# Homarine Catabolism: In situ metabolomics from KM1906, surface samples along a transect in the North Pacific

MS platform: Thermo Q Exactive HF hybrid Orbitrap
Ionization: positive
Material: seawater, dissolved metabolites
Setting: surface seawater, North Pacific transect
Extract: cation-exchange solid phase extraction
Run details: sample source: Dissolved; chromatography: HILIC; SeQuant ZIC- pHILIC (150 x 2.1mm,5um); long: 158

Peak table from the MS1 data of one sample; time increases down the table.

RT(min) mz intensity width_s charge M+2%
14.82 338.885 1.8e4 29 - -
14.82 576.833 1.7e4 8 - -
14.83 294.952 5.7e4 77 - -
14.83 378.905 3.3e4 58 - -
14.85 300.885 3.6e4 33 - -
14.85 275.928 2.1e4 27 - -
14.85 89.060 1.6e4 79 - -
14.86 91.051 1.7e4 104 - -
14.86 100.025 1.5e4 26 - -
14.88 276.921 1.6e4 13 - -
14.89 89.108 5.4e4 186 - -
14.89 482.837 2.4e4 45 - -
14.89 411.056 1.8e4 59 - -
14.89 294.973 1.7e4 46 - -
14.91 274.910 1.9e4 39 - -
14.91 418.896 1.8e4 51 - -
14.91 280.900 1.7e4 37 - -
14.91 66.035 1.7e4 18 - -
14.91 279.903 1.5e4 23 - -
14.93 234.134 1.9e4 148 - -
14.96 230.175 1.6e4 9 - -
14.98 274.894 1.8e4 58 - -
14.99 107.967 1.9e4 38 - -
14.99 383.877 1.9e4 57 - -
14.99 127.087 1.7e4 137 - -
15.01 313.996 3.5e4 118 - -
15.03 380.896 1.5e4 9 - -
15.04 261.121 2.1e4 57 - -
15.04 300.977 1.7e4 43 - -
15.04 140.126 1.5e4 78 - -
15.06 234.077 7.2e4 106 - -
15.06 402.885 3.9e4 19 - -
15.06 86.097 1.9e4 65 - -
15.06 351.938 1.7e4 48 - -
15.06 70.041 1.7e4 22 - -
15.07 335.978 2.4e4 38 - -
15.07 73.077 1.7e4 12 - -
15.07 299.943 1.5e4 18 - -
15.09 140.021 3.1e4 93 - -
15.09 163.033 2.3e4 36 - -
15.09 97.065 1.8e4 16 - -
15.09 296.918 1.8e4 42 - -
15.09 329.280 1.6e4 20 - -
15.12 99.067 1.7e4 53 - -
15.12 369.135 1.7e4 44 - -
15.13 315.921 2.1e4 61 - -
15.13 227.606 1.6e4 69 - -
15.15 162.985 2.0e4 84 - -
15.15 304.937 2.0e4 44 - -
15.17 478.866 5.1e4 177 - -
15.17 456.883 2.8e4 59 - -
15.17 143.011 1.9e4 41 - -
15.17 186.149 1.7e4 160 - -
15.17 357.099 1.6e4 33 - -
15.18 77.039 2.9e4 12 - -
15.18 506.853 1.8e4 82 - -
15.18 135.067 1.7e4 169 - -
15.18 421.874 1.6e4 73 - -
15.18 366.874 1.5e4 14 - -
15.18 314.147 1.5e4 14 - -
15.20 552.872 2.7e4 13 - -
15.20 367.094 2.4e4 45 - -
15.20 502.882 2.3e4 32 - -
15.22 304.900 3.7e4 171 - -
15.22 380.895 1.8e4 13 - -
15.22 354.051 1.6e4 47 - -
15.22 153.077 1.6e4 96 - -
15.23 105.043 4.2e4 61 - -
15.23 171.960 1.8e4 81 - -
15.25 212.165 1.7e4 68 - -
15.25 501.888 1.6e4 13 - -
15.25 579.867 1.6e4 9 - -
15.26 94.046 1.6e4 8 - -
15.28 124.041 2.9e4 55 - -
15.28 451.928 1.5e4 13 - -
15.29 115.076 1.5e4 11 - -
15.31 174.113 1.5e4 23 - -
15.32 284.295 1.6e4 46 - -
15.34 97.065 1.8e4 48 - -
15.36 197.009 1.7e4 78 - -
15.42 518.902 2.3e4 84 - -
15.42 185.117 2.1e4 37 - -
15.42 423.904 1.8e4 6 - -
15.42 477.869 1.7e4 37 - -
15.44 656.846 2.1e4 37 - -
15.44 678.828 1.6e4 11 - -
15.44 234.134 1.6e4 27 - -
15.44 480.860 1.5e4 20 - -
15.45 579.867 1.6e4 12 - -
15.48 471.936 1.5e4 9 - -
15.50 475.894 2.8e4 82 - -
15.50 596.879 2.3e4 24 - -
15.50 203.078 1.5e4 12 - -
15.51 499.894 1.7e4 74 - -
15.51 213.160 1.5e4 54 - -
15.53 382.877 5.9e4 176 - -
15.53 522.873 3.0e4 19 - -
15.53 435.951 2.3e4 84 - -
15.53 140.107 1.8e4 12 - -
15.53 411.057 1.7e4 12 - -
15.53 477.870 1.5e4 11 - -
15.55 318.939 4.5e4 50 - -
15.55 495.935 2.3e4 13 - -
15.55 182.024 1.5e4 8 - -
15.56 104.107 1.5e4 101 - -
15.58 165.068 2.7e4 18 - -
15.58 476.891 2.0e4 58 - -
15.59 107.061 1.6e4 8 - -
15.59 210.197 1.5e4 8 - -
15.62 85.052 3.5e4 12 - -
15.62 182.165 2.3e4 159 - -
15.62 86.097 1.8e4 33 - -
15.62 100.051 1.6e4 79 - -
15.64 504.862 2.8e4 48 - -
15.64 97.051 2.0e4 21 - -
15.66 208.127 1.8e4 65 - -
15.66 501.888 1.6e4 22 - -
15.66 96.053 1.5e4 61 - -
15.67 369.135 1.5e4 24 - -
15.67 175.054 1.5e4 18 - -
15.70 229.199 1.7e4 121 - -
15.70 261.144 1.7e4 13 - -
15.72 148.112 1.7e4 89 - -
15.72 140.126 1.6e4 95 - -
15.73 77.039 2.8e4 42 - -
15.73 251.985 2.4e4 14 - -
15.73 366.918 1.6e4 24 - -
15.77 101.080 1.5e4 59 - -
15.78 284.295 1.5e4 29 - -
15.80 313.984 3.4e4 76 - -
15.83 480.860 1.7e4 18 - -
15.83 357.919 1.5e4 8 - -
15.86 357.973 2.1e4 123 - -
15.88 249.185 1.6e4 26 - -
15.89 255.116 1.8e4 37 - -
15.89 218.984 1.7e4 71 - -
15.91 230.175 1.6e4 165 - -
15.95 116.071 3.8e4 119 - -
15.95 404.859 2.0e4 178 - -
15.95 164.971 1.7e4 39 - -
16.03 295.973 1.8e4 18 - -
16.03 243.937 1.7e4 33 - -
16.03 141.983 1.5e4 6 - -
16.05 266.915 2.2e4 30 - -
16.05 141.091 1.8e4 65 - -
16.05 423.869 1.7e4 10 - -
16.05 202.109 1.5e4 6 - -
16.05 174.113 1.5e4 21 - -
16.07 395.920 4.7e4 164 - -
16.07 443.899 2.3e4 16 - -
16.07 393.958 2.2e4 86 - -
16.07 379.902 2.1e4 9 - -
16.07 320.969 1.8e4 85 - -
16.07 411.056 1.5e4 38 - -
16.07 412.889 1.5e4 9 - -
16.08 244.933 4.7e4 128 - -
16.08 457.880 3.3e4 89 - -
16.08 473.898 2.8e4 26 - -
16.08 100.040 1.6e4 209 - -
16.10 500.891 4.0e4 42 - -
16.10 604.821 1.6e4 38 - -
16.10 178.123 1.6e4 54 - -
16.11 133.097 3.4e4 37 - -
16.11 392.960 3.4e4 89 - -
16.11 77.039 3.1e4 16 - -
16.11 444.895 2.3e4 21 - -
16.11 323.910 2.2e4 21 - -
16.11 357.920 1.6e4 8 - -
16.13 469.939 5.6e4 130 1 -
16.13 422.870 5.1e4 178 - -
16.13 321.914 3.2e4 138 - -
16.13 578.868 3.2e4 22 1 -
16.13 362.929 2.8e4 43 - -
16.13 106.972 2.3e4 95 - -
16.13 384.403 2.3e4 22 - -
16.13 422.912 1.8e4 26 - -
16.13 211.097 1.7e4 76 - -
16.13 380.896 1.6e4 32 - -
16.13 176.962 1.5e4 23 - -
16.14 582.839 2.3e4 35 - -
16.14 186.185 1.9e4 47 - -
16.14 159.065 1.7e4 97 - -
16.16 468.942 1.8e4 48 - -
16.16 501.888 1.7e4 34 - -
16.16 214.984 1.6e4 82 - -
16.16 366.918 1.6e4 22 - -
16.16 513.946 1.6e4 11 - -
16.17 390.964 4.0e4 70 - -
16.17 600.850 2.6e4 69 - -
16.17 193.002 2.2e4 70 - -
16.17 573.913 2.0e4 15 - -
16.17 381.881 1.8e4 24 - -
16.17 210.197 1.6e4 36 - -
16.17 172.097 1.6e4 35 - -
16.17 128.093 1.5e4 56 - -
16.19 401.888 5.5e4 177 - -
16.19 440.906 3.1e4 62 - -
16.19 159.149 1.9e4 42 - -
16.19 200.968 1.9e4 80 - -
16.19 656.846 1.6e4 18 - -
16.19 227.604 1.6e4 20 - -
16.21 521.876 1.7e4 51 - -
16.22 195.122 1.8e4 36 - -
16.24 89.080 2.0e4 306 - -
16.24 416.862 1.8e4 8 - -
16.25 441.903 1.7e4 77 - -
16.32 97.065 1.5e4 20 - -
16.35 104.107 1.5e4 31 - -
16.36 262.866 1.5e4 22 - -
16.38 184.889 6.8e4 26 - -
16.38 203.934 2.6e4 24 - -
16.40 162.907 6.4e4 29 - -
16.40 240.884 3.1e4 22 - -
16.40 149.117 2.3e4 89 - -
16.40 282.933 2.0e4 23 - -
16.40 209.154 1.6e4 19 - -
16.41 77.039 2.6e4 4 - -
16.41 224.881 2.0e4 26 - -
16.46 207.018 2.1e4 71 - -
16.46 260.925 1.6e4 21 - -
16.46 259.891 1.5e4 30 - -
16.46 241.060 1.5e4 30 - -
16.49 112.087 1.7e4 50 - -
16.51 117.139 1.7e4 31 - -
16.51 227.608 1.5e4 34 - -
16.54 320.969 1.5e4 13 - -
16.57 175.054 1.5e4 53 - -
16.64 105.034 1.7e4 102 - -
16.64 87.067 1.5e4 40 - -
16.64 462.147 1.5e4 14 - -
16.65 151.097 1.5e4 30 - -
16.67 356.280 1.6e4 42 - -
16.70 266.955 3.2e4 11 - -
16.75 139.076 1.5e4 19 - -
16.81 506.853 1.9e4 71 - -
16.81 94.046 1.8e4 8 - -
16.81 111.040 1.6e4 17 - -
16.84 344.892 2.8e4 42 - -
16.84 227.605 1.5e4 29 - -
16.86 124.041 3.5e4 34 - -
16.89 229.199 1.9e4 39 - -
16.92 315.301 1.6e4 9 - -
16.94 193.002 1.5e4 13 - -
16.95 484.871 1.7e4 30 - -
16.95 94.046 1.6e4 16 - -
16.95 115.076 1.5e4 39 - -
16.97 96.056 5.6e4 17 - -
16.97 120.056 4.3e4 8 - -
16.97 85.052 4.2e4 9 - -
16.97 69.045 3.3e4 14 - -
16.97 97.051 3.1e4 8 - -
16.97 107.061 2.8e4 5 - -
16.97 159.022 2.6e4 9 - -
16.97 86.097 2.3e4 52 - -
16.97 113.046 1.7e4 19 - -
16.97 159.149 1.5e4 52 - -
16.98 70.041 2.4e4 20 - -
16.98 221.017 1.7e4 71 - -
16.98 188.128 1.6e4 72 - -
17.00 136.950 4.9e4 42 - -
17.00 130.061 1.6e4 122 - -
17.00 98.061 1.5e4 60 - -
17.00 423.904 1.5e4 20 - -
17.01 128.082 1.7e4 45 - -
17.01 480.859 1.5e4 45 - -
17.03 111.040 1.9e4 15 - -
17.03 383.877 1.7e4 98 - -
17.03 109.076 1.6e4 18 - -
17.05 110.060 1.7e4 67 - -
17.05 184.920 1.5e4 53 - -
17.06 218.984 2.1e4 82 - -
17.08 399.891 6.3e4 175 - -
17.09 125.082 1.6e4 70 - -
17.11 334.090 1.7e4 27 - -
17.12 159.065 2.1e4 93 - -
17.12 189.114 1.8e4 99 - -
17.12 289.249 1.6e4 9 - -
17.12 423.869 1.6e4 60 - -
17.12 496.872 1.6e4 36 - -
17.12 111.081 1.5e4 7 - -
17.14 107.967 1.8e4 54 - -
17.16 242.955 2.3e4 13 - -
17.17 77.039 3.2e4 53 - -
17.17 175.054 1.6e4 17 - -
17.19 218.896 2.1e4 49 - -
17.19 333.056 1.9e4 62 - -
17.19 101.080 1.6e4 26 - -
17.19 210.197 1.6e4 69 - -
17.20 91.051 1.7e4 65 - -
17.20 476.891 1.6e4 32 - -
17.20 97.065 1.5e4 57 - -
17.22 202.933 2.0e4 71 - -
17.22 294.973 1.8e4 86 - -
17.22 128.144 1.7e4 62 - -
17.22 197.009 1.7e4 87 - -
17.23 143.049 1.8e4 92 - -
17.25 212.936 1.8e4 78 - -
17.25 360.181 1.6e4 19 - -
17.27 120.973 5.7e4 87 - -
17.27 176.962 1.7e4 80 - -
17.28 140.959 5.0e4 82 - -
17.28 300.885 4.1e4 68 - -
17.28 274.894 2.1e4 58 - -
17.28 163.033 1.8e4 103 - -
17.30 242.908 2.7e4 74 - -
17.30 378.863 1.6e4 48 - -
17.31 280.984 1.7e4 36 - -
17.31 89.060 1.5e4 55 - -
17.33 226.937 2.1e4 63 - -
17.33 151.097 1.6e4 10 - -
17.34 122.007 6.5e4 186 - -
17.34 275.928 2.2e4 74 - -
17.34 340.883 1.6e4 9 - -
17.36 374.904 3.1e4 61 - -
17.36 77.039 2.9e4 11 - -
17.38 240.919 4.1e4 75 - -
17.38 375.938 3.9e4 68 - -
17.38 356.881 2.8e4 56 - -
17.38 298.902 1.5e4 38 - -
17.39 370.982 2.0e4 61 - -
17.39 338.870 1.6e4 78 - -
17.39 107.967 1.6e4 31 - -
17.44 186.912 2.5e4 55 - -
17.44 131.163 1.9e4 62 - -
17.44 311.945 1.5e4 47 - -
17.45 274.910 3.0e4 52 - -
17.45 129.957 2.4e4 54 - -
17.45 171.960 1.7e4 98 - -
17.45 94.046 1.6e4 33 - -
17.45 256.984 1.6e4 64 - -
17.47 186.944 6.7e4 80 - -
17.47 304.937 2.0e4 134 - -
17.47 421.873 1.7e4 68 - -
17.49 136.950 5.8e4 41 - -
17.49 418.894 2.9e4 60 - -
17.49 479.863 2.8e4 83 - -
17.49 280.900 2.1e4 77 - -
17.49 128.082 1.6e4 41 - -
17.49 582.839 1.6e4 38 - -
17.50 217.950 2.4e4 36 - -
17.50 357.974 1.6e4 39 - -
17.50 227.606 1.5e4 20 - -
17.52 380.898 1.7e4 84 - -
17.53 268.893 5.0e4 75 - -
17.53 315.921 2.6e4 56 - -
17.53 316.955 1.6e4 25 - -
17.53 133.097 1.5e4 14 - -
17.55 164.930 7.5e4 82 - -
17.55 438.843 1.8e4 58 - -
17.55 480.859 1.7e4 25 - -
17.56 209.154 1.6e4 32 - -
17.58 297.960 2.8e4 65 - -
17.58 299.943 1.8e4 55 - -
17.58 239.932 1.7e4 74 - -
17.60 218.896 1.9e4 25 - -
17.60 97.065 1.5e4 4 - -
17.60 180.940 1.5e4 32 - -
17.61 300.977 1.9e4 83 - -
17.61 274.937 1.8e4 25 - -
17.61 213.078 1.6e4 13 - -
17.61 250.892 1.5e4 51 - -
17.63 96.056 4.5e4 16 - -
17.63 277.098 2.0e4 80 - -
17.63 107.061 2.0e4 12 - -
17.63 97.051 1.9e4 18 - -
17.64 218.936 5.9e4 76 - -
17.64 452.881 4.9e4 47 1 -
17.64 85.052 4.3e4 17 - -
17.64 250.051 2.1e4 23 - -
17.64 346.982 2.1e4 42 - -
17.64 207.018 1.7e4 30 - -
17.64 144.081 1.6e4 11 - -
17.64 106.066 1.5e4 8 - -
17.64 113.046 1.5e4 18 - -
17.66 208.935 2.4e4 23 - -
17.67 124.041 3.7e4 16 - -
17.67 77.039 3.3e4 13 - -
17.67 70.041 2.1e4 21 - -
17.69 230.916 1.8e4 13 - -
17.69 101.080 1.5e4 24 - -
17.71 296.918 2.3e4 54 - -
17.71 308.886 1.6e4 34 - -
17.72 220.926 6.3e4 83 - -
17.72 351.938 2.8e4 69 - -
17.72 420.332 2.1e4 52 - -
17.74 78.956 3.9e4 187 - -
17.74 273.960 1.7e4 15 - -
17.75 100.025 2.0e4 130 - -
17.75 87.067 1.5e4 26 - -
17.78 274.994 1.7e4 14 - -
17.80 164.971 1.6e4 21 - -
17.80 175.054 1.6e4 53 - -
17.80 140.107 1.5e4 17 - -
17.82 662.769 1.9e4 8 - -
17.83 384.830 3.2e4 23 - -
17.83 325.885 3.2e4 21 - -
17.83 640.787 2.1e4 26 - -
17.83 120.024 1.9e4 7 - -
17.83 284.295 1.5e4 7 - -
17.85 520.356 2.7e4 8 - -
